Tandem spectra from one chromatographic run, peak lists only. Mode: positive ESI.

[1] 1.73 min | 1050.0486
Very strong	922.0258
Strong	923.0169, 1013.9163
Medium	532.7834, 595.9034, 687.0057, 764.8613, 830.0329, 924.0059, 1010.9091

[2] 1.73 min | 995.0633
Very strong	922.0086
Medium	566.5729, 923.0093
Weak	337.1010, 719.4277, 776.9626, 840.7960, 922.3289, 938.9696, 944.0228

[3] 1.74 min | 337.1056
Very strong	181.9794, 231.0689, 239.0432, 247.0902
Strong	297.1201

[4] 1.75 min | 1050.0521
Very strong	922.0099
Medium	254.8246, 364.9972, 459.5558, 660.9417, 789.9861, 923.0083, 944.0001, 959.7230, 1005.9982

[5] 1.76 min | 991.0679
Very strong	922.0076
Medium	526.7855, 529.0239, 533.5047, 568.9583, 602.8842, 603.0433, 774.8278, 783.4398, 923.0129

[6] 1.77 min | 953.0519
Very strong	922.0037
Strong	923.0089
Medium	442.4807, 457.4971, 538.4055, 594.7422, 677.0093, 696.6069, 790.0006, 902.0023

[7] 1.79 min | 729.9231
Very strong	729.9235
Medium	237.0720, 355.8697, 419.9103, 485.9588, 503.8493, 581.7325, 585.8398, 586.3479, 588.9620

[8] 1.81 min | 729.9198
Very strong	292.9721, 357.7787, 381.9907, 384.9564, 440.8216, 585.9027, 614.9898, 662.7288
Strong	562.8378, 592.7871

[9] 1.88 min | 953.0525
Very strong	922.0032
Medium	337.1061, 480.4876, 546.9407, 726.8518, 749.9181, 798.6411, 922.1201, 922.9479, 923.0071

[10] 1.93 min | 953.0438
Very strong	922.0061
Medium	201.1081, 377.4584, 480.4782, 610.8202, 693.9674, 752.8718, 902.0053, 903.0217, 923.0309

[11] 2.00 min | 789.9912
Very strong	747.9330
Strong	749.9367
Medium	362.1321, 392.4265, 452.9339, 509.1463, 574.8749, 616.9739, 712.0300, 752.4369

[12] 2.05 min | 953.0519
Very strong	922.0098, 923.0152
Medium	233.0881, 365.0036, 395.4801, 480.4809, 606.8340, 724.0077, 728.6055, 924.0128

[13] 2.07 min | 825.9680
Very strong	825.9644
Weak	444.8232, 471.9296, 543.0415, 556.7769, 569.4736, 637.6451, 687.9265, 693.9439, 822.0264

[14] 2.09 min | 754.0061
Very strong	711.9570
Strong	713.9518
Medium	579.9470, 712.9661
Weak	353.9937, 422.9256, 564.7957, 581.9557, 599.9513, 714.9573

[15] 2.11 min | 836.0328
Very strong	808.0017, 836.0340
Medium	363.0356, 426.9648, 490.9183, 569.0787, 666.9642, 693.9804, 809.0023, 809.9982

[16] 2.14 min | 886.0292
Very strong	843.9838
Medium	374.8116, 462.9398, 484.0756, 498.3559, 508.9911, 711.9636, 772.0297, 844.9841, 845.9891

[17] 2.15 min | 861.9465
Very strong	861.9465
Medium	337.9673, 344.8784, 345.0225, 507.1342, 518.8032, 592.8660, 623.8503, 713.0499, 730.1528

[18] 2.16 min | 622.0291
Very strong	622.0333
Medium	300.0526, 301.2085, 326.9770, 403.9490, 414.0440, 462.1815, 464.1125, 478.0002, 540.0104

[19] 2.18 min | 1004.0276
Very strong	944.0027
Strong	944.9762
Medium	551.4885, 565.0370, 568.8408, 568.9290, 715.5507, 829.9830, 922.0275, 943.9175

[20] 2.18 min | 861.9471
Very strong	861.9405
Medium	347.9285, 454.8938, 479.0104, 497.8073, 562.9056, 570.9002, 620.8512, 696.2687, 704.8116

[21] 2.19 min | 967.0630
Very strong	921.9998
Medium	209.1214, 253.0842, 334.2047, 396.0302, 401.9956, 451.9923, 481.4851, 833.0656, 923.0087

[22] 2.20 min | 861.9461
Very strong	861.9487
Medium	307.0448, 340.9706, 489.8527, 575.8714, 582.9346, 682.6273, 706.1217, 729.9441, 764.0361

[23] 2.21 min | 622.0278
Very strong	622.0344
Medium	204.9477, 351.9504, 378.9945, 386.9470, 425.0060, 475.9944, 477.9898, 478.9980, 540.0030

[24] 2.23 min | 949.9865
Very strong	922.0105
Strong	843.6064, 945.9993
Medium	604.8209, 604.8640, 674.8257, 696.2352, 940.9993, 941.5533, 942.0304

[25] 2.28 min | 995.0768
Very strong	922.0034
Medium	365.0455, 539.6187, 628.7159, 680.5435, 708.7542, 714.8555, 749.7441, 896.2074, 923.0063

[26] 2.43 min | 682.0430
Very strong	597.9512
Medium	377.4638, 382.0291, 403.0919, 412.9846, 449.0170, 542.1691, 562.0322, 594.2684, 598.9531

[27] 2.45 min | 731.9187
Very strong	729.9224
Strong	731.9177
Medium	323.0561, 412.9919, 451.9958, 473.1356, 487.4471, 493.9448, 589.0032, 615.9197

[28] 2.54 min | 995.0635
Very strong	922.0121
Medium	531.5171, 538.5051, 539.0189, 654.6689, 921.9241, 922.0953, 923.0289, 924.0131
Weak	703.9835

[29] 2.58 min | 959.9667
Very strong	957.9875
Medium	323.0499, 610.0140, 651.1382, 661.7650, 728.8866, 789.9757, 792.1318, 829.9617, 836.0639

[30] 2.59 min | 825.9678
Very strong	825.9698
Medium	822.0098
Weak	301.0650, 333.9006, 335.0639, 354.0620, 649.0025, 693.9558, 823.0064, 823.0462

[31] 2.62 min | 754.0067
Very strong	711.9575
Medium	579.9243, 712.9608, 713.9535
Weak	279.0918, 301.0747, 470.9084, 491.8647, 581.9373, 714.9637

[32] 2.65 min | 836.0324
Very strong	807.9987, 836.0402
Strong	808.9990
Medium	486.9167, 539.5690, 555.8613, 568.8568, 570.9413, 579.7466, 641.0611

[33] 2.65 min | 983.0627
Very strong	922.0071
Medium	302.0741, 460.8648, 644.9169, 657.3842, 726.8621, 745.0220, 839.8550, 923.0131, 924.0153

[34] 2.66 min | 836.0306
Very strong	807.9962, 836.0271
Strong	809.0157
Medium	237.0867, 323.1899, 450.8260, 546.9658, 593.9563, 596.7573, 636.9579

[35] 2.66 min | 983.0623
Very strong	922.0057
Strong	923.0192
Medium	306.0275, 389.9476, 489.4988, 518.2351, 656.8410, 736.7577, 817.8198, 923.9959

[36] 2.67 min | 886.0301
Very strong	843.9778
Strong	844.9829
Medium	203.0474, 478.3416, 478.7093, 641.9733, 672.8857, 675.9627, 741.5312, 844.0784

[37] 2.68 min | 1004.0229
Very strong	943.9909
Strong	922.0164
Medium	302.0767, 553.5052, 719.8878, 757.7834, 770.0615, 807.9156, 845.9462, 944.9821

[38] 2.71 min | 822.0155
Very strong	822.0181
Medium	444.7702, 488.8649, 555.7182, 560.9934, 564.7511, 570.8398, 689.9972, 693.9479, 790.0067

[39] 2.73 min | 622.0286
Very strong	622.0308
Strong	540.0001
Medium	186.9599, 337.0182, 360.9670, 444.7850, 475.9807, 559.1894, 567.1179, 569.7316

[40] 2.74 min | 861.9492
Very strong	861.9472
Strong	304.8842, 601.0366
Medium	502.8356, 520.8716, 540.8472, 572.7664, 602.9691, 618.0156, 716.9451

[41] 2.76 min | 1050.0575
Very strong	922.0095
Medium	240.0576, 301.0710, 508.9091, 728.9551, 923.0292, 974.6136, 995.9520, 1005.9609, 1029.9344

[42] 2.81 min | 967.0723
Very strong	921.9983
Medium	403.9882, 433.9810, 494.9381, 551.8870, 582.8706, 674.9291, 788.7796, 834.6940, 921.8326

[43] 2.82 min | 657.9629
Very strong	615.9165
Strong	617.9111
Medium	312.7990, 346.0595, 351.8722, 353.8669, 360.8549, 364.6998, 483.8896, 586.8149

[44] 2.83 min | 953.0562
Very strong	922.0166
Strong	451.4822, 489.4966, 532.7505, 559.0845, 829.9286, 842.1879, 902.0171
Medium	724.4094, 788.0093

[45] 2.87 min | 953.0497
Very strong	922.0073
Medium	194.1222, 368.9698, 369.9133, 375.9883, 452.4878, 498.4887, 507.4985, 624.9911, 729.1833

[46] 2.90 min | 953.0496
Very strong	922.0115, 923.0080
Strong	442.4808
Medium	442.9742, 498.4820, 551.0665, 709.4552, 716.8476, 730.7987, 891.2165

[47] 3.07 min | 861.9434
Very strong	861.9525
Medium	293.9336, 360.9846, 419.2446, 510.9019, 616.7234, 623.1400, 676.9686, 692.7625, 705.8614

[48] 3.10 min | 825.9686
Very strong	825.9665
Medium	581.9302, 822.0089
Weak	342.9382, 416.0529, 508.8802, 606.9015, 679.4713, 700.9974, 718.7054

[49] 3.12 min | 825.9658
Very strong	825.9678
Medium	693.9412, 822.0111
Weak	295.0789, 570.9706, 572.9033, 581.9518, 606.8492, 608.8358, 708.1459

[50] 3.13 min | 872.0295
Very strong	829.9851
Strong	830.9994
Medium	302.1396, 386.9208, 413.2803, 520.0673, 575.1422, 663.8588, 707.0720, 843.9814

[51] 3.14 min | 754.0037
Very strong	711.9574
Strong	713.9547
Medium	712.9666
Weak	261.9030, 320.9533, 536.1885, 579.9284, 599.9601, 709.0137, 714.9508

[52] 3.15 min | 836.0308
Very strong	808.0084, 836.0359
Medium	516.9985, 551.9203, 562.0389, 675.9696, 716.1211, 760.1354, 809.0105, 809.9807

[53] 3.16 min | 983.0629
Very strong	922.0144
Medium	233.1233, 478.8000, 498.9274, 564.8056, 677.9438, 791.8504, 808.0275, 923.0142, 924.0013

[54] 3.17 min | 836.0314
Very strong	808.0013, 836.0259
Strong	809.0016
Medium	285.0365, 311.0719, 448.4737, 546.7799, 735.9174, 810.0074, 810.4000

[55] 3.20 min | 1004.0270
Very strong	943.9909
Medium	200.0290, 325.2423, 400.9373, 432.8094, 693.9317, 714.8569, 811.7220, 922.0124, 945.0017

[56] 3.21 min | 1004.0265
Very strong	943.9850
Medium	254.1753, 451.5042, 726.7159, 801.0897, 821.8292, 917.4160, 922.0359, 923.0278, 945.0231

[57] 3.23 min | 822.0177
Very strong	822.0137
Medium	187.0557, 513.1077, 542.7771, 611.1832, 611.8640, 612.9943, 664.5784, 673.9440, 809.0284

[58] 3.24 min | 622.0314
Very strong	622.0308
Medium	290.8874, 301.9586, 337.0302, 367.4453, 387.0328, 413.9856, 540.0087, 558.0142, 595.6287

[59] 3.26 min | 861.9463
Very strong	861.9484
Medium	472.7968, 503.7955, 522.0647, 572.9752, 640.9022, 654.7522, 687.1815, 845.9677, 858.0165

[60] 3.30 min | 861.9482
Very strong	861.9503
Medium	184.1123, 331.2269, 346.1814, 484.7275, 556.9216, 636.7409, 647.9827, 652.8211, 666.7191

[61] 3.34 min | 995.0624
Very strong	922.0101
Strong	923.0245
Medium	260.1001, 333.9859, 369.7940, 427.0535, 807.7268, 919.9186, 923.1177, 924.0386

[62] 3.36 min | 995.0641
Very strong	922.0082
Strong	923.0094
Medium	252.1571, 533.5106, 669.0141, 790.0422, 818.2468, 834.5775, 924.0194, 936.9706

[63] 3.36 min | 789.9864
Very strong	747.9400
Medium	444.7049, 520.7286, 552.9309, 592.0711, 613.7887, 636.7402, 716.9263, 748.9481, 749.9470

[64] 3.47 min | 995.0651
Very strong	922.0147
Medium	306.9639, 360.8844, 442.4879, 592.5968, 628.7899, 656.8762, 663.8325, 682.8442, 923.0137

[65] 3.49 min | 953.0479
Very strong	922.0140
Medium	292.2205, 301.1718, 426.0262, 580.9053, 614.9622, 745.3242, 774.6400, 796.9777, 923.0026

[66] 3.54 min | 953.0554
Very strong	922.0104
Medium	377.9662, 480.9792, 499.0015, 499.9821, 547.8113, 565.9907, 680.1209, 748.9594, 902.0104

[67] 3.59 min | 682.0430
Very strong	597.9501
Medium	341.0143, 398.7164, 401.0640, 454.4492, 460.9160, 536.8268, 550.3441, 599.9413, 617.7897

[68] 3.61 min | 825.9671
Very strong	825.9680
Medium	693.9493, 822.0085
Weak	288.9645, 333.0726, 480.8170, 672.8849, 677.9846, 823.0215, 823.0668

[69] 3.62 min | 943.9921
Very strong	943.9839
Medium	291.1543, 359.2976, 424.5227, 489.4908, 602.8845, 736.7193, 756.2065, 902.0024
Weak	734.9893

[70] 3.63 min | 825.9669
Very strong	825.9692
Medium	822.0145
Weak	292.0336, 520.0455, 581.9411, 625.0494, 693.9472, 783.9419, 785.9263, 823.0149

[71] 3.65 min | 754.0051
Very strong	711.9608
Strong	713.9530
Medium	712.9664, 714.9592
Weak	336.9452, 378.1265, 449.9075, 563.9792, 579.9419, 598.8571

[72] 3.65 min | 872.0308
Very strong	829.9807
Medium	224.0533, 348.0014, 394.9618, 430.7812, 605.8823, 612.1414, 614.8102, 684.7947, 872.0341

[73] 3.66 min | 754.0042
Very strong	711.9572
Strong	713.9542
Medium	712.9651
Weak	276.9517, 362.9094, 444.9130, 537.7506, 579.9320, 599.9506, 714.9521

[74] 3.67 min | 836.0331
Very strong	808.0023, 836.0319
Medium	357.0505, 549.3909, 591.9615, 592.8266, 616.9365, 675.9966, 694.8369, 809.0101

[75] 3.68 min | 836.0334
Very strong	808.0070, 836.0300
Medium	187.0585, 459.8319, 542.4634, 570.8234, 608.5975, 636.8896, 692.8901, 809.0073

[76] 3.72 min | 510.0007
Very strong	386.4696, 395.4866, 442.4840
Strong	172.0307, 239.0234, 281.1285, 321.9218, 345.9411, 433.9549, 480.4861

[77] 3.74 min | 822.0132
Very strong	822.0208
Strong	330.9778, 547.0027
Medium	301.0279, 336.0028, 343.0847, 531.8722, 577.4542, 693.9679, 724.0075

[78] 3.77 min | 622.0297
Very strong	622.0285
Strong	540.0078
Medium	290.9200, 332.9905, 343.9945, 408.9850, 426.8946, 454.8924, 475.9830, 477.9927

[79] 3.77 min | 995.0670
Very strong	922.0101
Medium	395.8401, 454.5212, 471.0041, 755.0045, 776.0229, 922.9965, 923.0305, 924.0122, 942.4534

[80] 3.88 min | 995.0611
Very strong	922.0077
Medium	436.4920, 572.8995, 589.8920, 628.8763, 678.6559, 678.8570, 837.5085, 923.0000, 923.0317

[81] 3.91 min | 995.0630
Very strong	922.0031
Strong	923.0073
Medium	615.4072, 633.6904, 716.7302, 744.8524, 759.5010, 804.5839, 924.0330, 954.9211

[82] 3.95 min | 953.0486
Very strong	922.0157
Strong	424.4760
Medium	241.1042, 251.1730, 348.9701, 381.9129, 480.9899, 826.7909, 922.0809, 923.0096

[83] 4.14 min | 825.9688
Very strong	825.9692
Medium	822.0204, 824.0033
Weak	281.9606, 430.8704, 512.7968, 550.7742, 693.9333, 700.8530, 822.0734

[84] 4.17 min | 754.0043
Very strong	711.9571
Strong	713.9520
Medium	579.9316, 712.9554, 714.9548
Weak	467.8984, 546.8752, 600.7799, 618.7716, 715.9506

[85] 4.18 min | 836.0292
Very strong	807.9976, 836.0309
Strong	809.0127
Medium	220.9462, 262.0056, 634.3473, 641.6957, 642.7841, 702.7322, 754.3164

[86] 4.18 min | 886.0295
Very strong	843.9761
Medium	180.0683, 507.9129, 559.9512, 569.1258, 614.7357, 684.8381, 783.1542, 784.7174, 844.9864

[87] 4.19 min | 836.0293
Very strong	808.0011, 836.0317
Medium	454.4964, 532.6939, 545.9405, 562.8692, 640.0971, 665.8267, 677.7111, 808.9988

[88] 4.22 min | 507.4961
Very strong	377.9767, 386.4775, 395.4860, 424.4740, 425.9820
Strong	242.0778, 343.0817, 364.1064, 451.4892, 489.9771

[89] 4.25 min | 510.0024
Very strong	395.4848, 424.4730, 451.4949
Strong	271.0330, 351.0099, 368.9643, 386.9784, 433.4794, 442.4945, 507.4862

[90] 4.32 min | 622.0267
Very strong	622.0341
Medium	249.0972, 364.0372, 376.0919, 427.7622, 468.9188, 473.1091, 507.5104, 540.0103, 550.0783

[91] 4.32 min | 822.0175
Very strong	822.0231
Medium	288.9275, 320.8783, 381.6716, 438.0231, 495.0416, 562.5556, 628.7219, 675.9813, 678.1170

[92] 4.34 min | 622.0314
Very strong	622.0352
Strong	540.0067
Medium	239.0999, 256.0265, 285.8522, 381.0654, 393.9647, 404.9727, 482.9191, 510.0766

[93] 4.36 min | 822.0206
Very strong	822.0131
Medium	185.1166, 250.9023, 257.1389, 440.8985, 528.0400, 556.7880, 602.7456, 629.7900, 721.9443

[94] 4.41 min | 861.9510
Very strong	861.9446
Medium	264.9562, 290.0320, 320.9973, 322.8250, 522.1060, 568.7283, 578.9575, 600.8878, 660.7701

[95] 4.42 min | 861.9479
Very strong	861.9520
Medium	239.9533, 400.8884, 433.1306, 612.9449, 694.3312, 714.8402, 717.9244, 739.7754, 825.9622

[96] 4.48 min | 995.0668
Very strong	922.0169
Strong	923.0111
Medium	415.1424, 527.7128, 609.0129, 739.0225, 749.7319, 782.9039, 867.9055, 924.0115

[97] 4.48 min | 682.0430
Very strong	597.9501
Medium	318.9783, 341.0136, 371.0541, 420.9981, 435.1345, 491.0570, 507.2267, 599.9551, 600.9578

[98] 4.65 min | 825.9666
Very strong	825.9672
Weak	204.9054, 312.1463, 387.1104, 670.8537, 683.8654, 683.9987, 698.9059, 821.9977, 822.0441

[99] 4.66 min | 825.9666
Very strong	825.9689
Medium	822.0183, 823.0330
Weak	336.9780, 366.9594, 418.4187, 534.8779, 646.9874, 693.9380, 695.9400

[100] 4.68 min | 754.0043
Very strong	711.9570
Medium	712.9631, 713.9504
Weak	254.9751, 340.9191, 453.9453, 454.8489, 511.9186, 525.0388, 579.9408

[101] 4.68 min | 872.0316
Very strong	829.9881
Medium	279.1598, 326.0706, 343.1044, 390.2338, 469.9729, 569.8941, 688.7309, 764.9657, 830.9794

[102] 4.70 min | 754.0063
Very strong	711.9568
Strong	713.9516
Medium	712.9603, 714.9631
Weak	294.9922, 438.7238, 570.0387, 579.9315, 583.9690, 663.0978

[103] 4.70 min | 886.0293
Very strong	843.9769
Strong	844.9819
Medium	462.1401, 580.7711, 671.6946, 769.6266, 794.8925, 844.0609, 845.2603, 845.9903

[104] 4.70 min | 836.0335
Very strong	807.9990
Strong	836.0361
Medium	341.0636, 400.1753, 451.9565, 543.9630, 575.0172, 694.0096, 703.9966, 809.0076

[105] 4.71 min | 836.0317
Very strong	808.0042, 836.0313
Strong	808.9969
Medium	248.1193, 465.0560, 547.7836, 589.0551, 598.8444, 601.1871, 830.8953

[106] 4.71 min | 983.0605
Very strong	922.0073
Medium	577.9692, 586.9823, 686.4247, 708.6314, 777.7618, 779.7390, 829.9615, 923.0134, 923.0673

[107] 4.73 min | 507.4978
Very strong	312.9617, 424.4663, 433.9446, 435.9559, 453.9518
Strong	280.8056, 334.9593, 339.9817, 368.7544, 387.4737

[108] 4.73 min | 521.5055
Very strong	334.1892, 424.4713, 442.4749
Strong	262.9925, 325.9948, 348.9758, 356.8617, 395.9803, 482.9765, 507.4928

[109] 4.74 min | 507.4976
Very strong	395.4818
Strong	173.0090, 209.1170, 368.9780, 377.4651, 386.4716, 395.9847, 418.9400, 424.4733, 442.4836

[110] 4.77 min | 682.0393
Very strong	597.9473
Medium	255.1253, 349.0297, 365.0030, 365.9439, 414.8852, 481.0414, 510.9970, 599.9445, 601.8126

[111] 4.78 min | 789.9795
Very strong	747.9523
Medium	322.0137, 326.8797, 368.9743, 374.9301, 474.9946, 614.8115, 656.4315, 658.9628, 659.0061

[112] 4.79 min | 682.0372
Very strong	597.9443
Medium	195.0236, 211.0344, 306.8595, 341.0156, 471.0528, 482.8966, 497.0721, 585.1135, 598.9571

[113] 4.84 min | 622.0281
Very strong	622.0279
Strong	540.0164
Medium	230.0305, 290.9247, 398.6877, 451.9687, 475.9960, 477.9813, 508.8181, 559.0115

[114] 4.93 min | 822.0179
Very strong	822.0114
Medium	265.9380, 376.9788, 474.8755, 527.4899, 588.5265, 691.9472, 693.9538, 705.0851, 804.3908

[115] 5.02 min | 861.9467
Very strong	861.9491
Medium	258.9311, 264.9667, 266.1364, 450.0135, 450.7869, 570.1169, 619.9162, 747.1168, 776.4841

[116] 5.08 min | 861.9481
Very strong	861.9465
Medium	347.0425, 359.9818, 361.0713, 375.9476, 402.9466, 606.9581, 632.6725, 696.9253, 859.5177

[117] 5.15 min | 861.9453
Very strong	861.9484
Medium	388.0369, 410.8586, 450.9094, 478.1959, 540.5748, 633.6692, 665.9391, 692.8256, 827.4098

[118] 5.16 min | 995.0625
Very strong	922.0093
Strong	923.0141
Medium	348.0247, 678.9053, 717.7487, 741.1835, 755.8313, 756.8628, 936.9797, 955.9989

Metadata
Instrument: maXis
Run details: run type: standard; method: C18 reversed phase, ESI, maXis Q-TOF
Title: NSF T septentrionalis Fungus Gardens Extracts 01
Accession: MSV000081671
